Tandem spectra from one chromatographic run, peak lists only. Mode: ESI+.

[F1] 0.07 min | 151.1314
# +++ [over 30%]
134.0970 135.1049 151.1311
# ++ [10 to 30%]
108.0800 120.0840 136.1077
# + [up to 10%]
92.0509 95.8919 106.0680 107.0768 115.0540 116.0594 121.0880 128.0215 130.0686 132.0066 134.9435 137.1077

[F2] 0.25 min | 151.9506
# +++ [over 30%]
134.0974 135.1040 150.1270
# ++ [10 to 30%]
136.1074
# + [up to 10%]
94.0686 102.9572 105.9634 107.9620 108.9632 109.9576 110.0064 119.0174 120.0793 121.0824 122.0944 128.0226 132.0050 136.9357

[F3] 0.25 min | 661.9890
# +++ [over 30%]
659.9858
# ++ [10 to 30%]
272.9940 385.9326 519.9645 540.0220 622.0296 661.9862
# + [up to 10%]
268.9644 356.9451 357.2084 365.1433 374.9013 386.9459 389.9543 434.8553 518.9440 587.8436 659.7427

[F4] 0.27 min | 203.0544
# +++ [over 30%]
203.0518
# ++ [10 to 30%]
141.9586 160.9579 161.0362 175.9142
# + [up to 10%]
97.0275 105.0028 112.9756 114.0910 115.0838 116.0616 126.9373 140.9716 146.9553 158.9904 160.9756 160.9958 200.9734

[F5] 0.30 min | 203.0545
# +++ [over 30%]
203.0520
# ++ [10 to 30%]
106.9594 110.9771 112.9566 113.9635 123.0778 133.9995 138.9796 140.0256 143.9550 152.9845 158.0223 175.0442 181.0187 183.9787 188.9108 191.0724 201.0456

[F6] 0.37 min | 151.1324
# +++ [over 30%]
135.1042
# ++ [10 to 30%]
134.0968 151.1308
# + [up to 10%]
106.0635 107.0706 107.0870 116.9939 118.0662 120.0796 122.0969 123.0128 128.0316 132.0804 133.0864 134.0617 136.1083 136.1291 148.1180

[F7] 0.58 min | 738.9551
# +++ [over 30%]
622.0286 644.0084 645.0149
# ++ [10 to 30%]
115.0403 233.1218 275.9646 332.0236 446.9821 455.8957 497.3707 559.0228 571.9091 591.5551 620.4036 646.0137 663.6486 692.9839 700.1641

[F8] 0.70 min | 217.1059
# +++ [over 30%]
217.1045
# ++ [10 to 30%]
116.9809 128.9813 129.9868 132.0826 157.0604 170.0147 174.9912 176.9736 176.9781 181.1444 184.0001 186.0195 197.0130 200.1118 207.0228
# + [up to 10%]
118.9240 191.0584

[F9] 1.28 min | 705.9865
# +++ [over 30%]
644.0070
# ++ [10 to 30%]
294.9700 319.9684 333.9844 341.9713 508.6133 530.9536 582.0238 602.0126 603.0722 622.0272 645.0100 648.3818 705.9814
# + [up to 10%]
214.9810 427.3592 441.3865 563.0008

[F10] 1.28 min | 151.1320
# +++ [over 30%]
135.1043
# ++ [10 to 30%]
110.0051 134.0961 136.1086 151.1325
# + [up to 10%]
88.0156 93.0694 116.9680 118.0639 120.0810 122.0939 124.0235 124.0944 128.0212 132.0003 148.1106

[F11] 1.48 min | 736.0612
# +++ [over 30%]
644.0060
# ++ [10 to 30%]
377.0177 622.0316 645.0098
# + [up to 10%]
115.0363 223.0477 284.0129 310.9795 375.9496 423.0551 438.0020 439.8992 519.4058 555.1798 622.1044 643.7178 646.0628 650.0043

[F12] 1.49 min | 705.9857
# +++ [over 30%]
644.0081
# ++ [10 to 30%]
291.9358 350.9093 428.9280 465.1585 596.0063 622.0461 644.9150 645.0086
# + [up to 10%]
414.2628 511.5618 534.9415 543.0780 574.0332 582.0012 603.0378 647.0243 659.0979

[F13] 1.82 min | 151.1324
# +++ [over 30%]
134.0963 135.1048
# ++ [10 to 30%]
91.0530 93.0714 106.0065 109.1044 116.0550 120.0487 120.0825 128.0203 132.0036 134.9479 135.1306 136.1051
# + [up to 10%]
136.8457

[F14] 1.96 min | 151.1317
# +++ [over 30%]
134.0969 135.1044 136.1074 151.1303
# ++ [10 to 30%]
94.0609 104.0525 110.0055 120.0826 128.9813 132.0038 148.1155 149.0178
# + [up to 10%]
121.0780 133.9487 135.9880

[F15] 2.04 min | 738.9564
# +++ [over 30%]
644.0099
# ++ [10 to 30%]
549.2548 608.9317 622.0221 645.0204
# + [up to 10%]
105.0700 334.0754 352.9068 356.8922 382.9627 476.8460 489.4618 544.1873 566.9319 599.9290 646.0203 646.0682 647.0239

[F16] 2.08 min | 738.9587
# +++ [over 30%]
644.0114 645.0106
# ++ [10 to 30%]
115.0343 239.0266 247.9074 250.0113 340.9344 379.0123 428.5246 465.3306 471.5201 479.9324 565.0619 610.5094 622.9988 646.0309 647.0147
# + [up to 10%]
632.0822

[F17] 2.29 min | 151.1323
# +++ [over 30%]
134.0943 135.1042 151.1309
# ++ [10 to 30%]
108.0862 120.0802 132.0038 149.0058
# + [up to 10%]
110.0075 112.9904 118.0749 128.0181 133.0865 136.1063

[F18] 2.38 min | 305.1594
# +++ [over 30%]
305.1579
# ++ [10 to 30%]
135.1237 166.9846 193.0029 193.9884 233.0644 236.8715 287.2354
# + [up to 10%]
207.9633 209.0495 212.9435 214.9549 232.2114 267.0876 279.9195 285.2757 286.2278 289.2221

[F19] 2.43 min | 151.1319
# +++ [over 30%]
134.0960 135.1037
# ++ [10 to 30%]
91.0511 112.0067 120.0798 122.0193 128.9836 131.9272 132.0009 133.0061 134.9457 136.1055 139.0664
# + [up to 10%]
134.8255 135.9393

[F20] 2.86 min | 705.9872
# +++ [over 30%]
644.0082
# ++ [10 to 30%]
230.9968 274.9670 330.9147 337.2660 351.0960 384.9243 423.8818 436.1384 518.4451 603.0579 616.2400 622.0248 623.0335 628.7593 645.0125 646.0095 705.9896

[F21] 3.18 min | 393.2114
# +++ [over 30%]
393.2075
# ++ [10 to 30%]
149.0264 182.0806 241.0123 257.9210 338.9914 360.0063 391.2601
# + [up to 10%]
237.1504 238.9559 245.9997 247.9357 270.8968 282.8172 328.9953 329.1722 331.0127 348.9961

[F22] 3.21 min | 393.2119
# +++ [over 30%]
393.2107
# ++ [10 to 30%]
347.9843 358.0004
# + [up to 10%]
106.9018 130.9986 149.0253 155.9800 301.9808 322.9875 328.9593 329.9888 347.1829 348.1045 348.9994 355.2214 373.0155 373.9554 377.9400

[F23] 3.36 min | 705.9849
# +++ [over 30%]
644.0032
# ++ [10 to 30%]
200.1487 256.9919 355.1277 381.4652 398.9146 422.9812 460.9837 479.9894 491.1678 580.4029 602.0101 609.3499 622.0225 627.2286 641.0001 645.0168 705.9875

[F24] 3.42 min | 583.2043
# +++ [over 30%]
146.9625 221.8607 271.1459 293.9834 301.9947 365.1434 368.3983 390.1077 425.0138 459.2335 462.7844 464.2554 473.9393 481.2591 481.9055 487.1228 491.9179 500.3179

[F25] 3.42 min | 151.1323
# +++ [over 30%]
135.1044
# ++ [10 to 30%]
134.0973 136.1075 151.1338
# + [up to 10%]
102.0445 106.0619 107.0088 107.0830 108.0800 120.0772 121.0868 123.0636 130.0187 132.0020 132.0759 139.0923

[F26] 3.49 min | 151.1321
# +++ [over 30%]
134.0958 135.1035
# ++ [10 to 30%]
136.1065 151.1310
# + [up to 10%]
104.9070 106.0024 106.0639 107.0747 109.0982 110.9737 112.9693 119.0761 120.0801 122.0972 132.0027 136.9738 137.1183 149.0107

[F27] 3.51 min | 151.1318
# +++ [over 30%]
134.0964 135.1039
# ++ [10 to 30%]
120.0815 134.9434 151.1295
# + [up to 10%]
92.0566 100.9897 104.0506 107.0500 107.0726 116.9379 119.0733 122.0919 132.0096 134.0594 134.1301 136.1055 149.0616

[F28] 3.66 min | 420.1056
# +++ [over 30%]
99.9922 130.9962 146.9986 221.0254 229.9756 239.0450 268.9872 275.1354 284.9497 304.0038 313.2088 322.9123 353.9545 369.2007 371.9398 378.9542 397.0325 399.1608

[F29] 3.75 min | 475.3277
# +++ [over 30%]
475.3229
# ++ [10 to 30%]
301.1306 313.2018 325.9629 349.0853 442.1093 443.3458 448.5066
# + [up to 10%]
221.9466 280.9894 281.0161 316.9428 356.9826 380.8977 399.1291 432.2404 434.2371 455.9892

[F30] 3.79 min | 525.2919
# +++ [over 30%]
525.2859
# + [up to 10%]
123.0480 179.0026 211.0859 237.1165 241.0523 272.0771 289.0020 291.0084 323.2842 374.0807 387.0004 395.4478 467.2429 472.0907 481.2717 518.9527 521.0767

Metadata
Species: Streptococcus mutans
MS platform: maXis
Material: biofilm extract
Data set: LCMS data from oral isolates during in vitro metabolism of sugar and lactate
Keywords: oral bacteria
Repository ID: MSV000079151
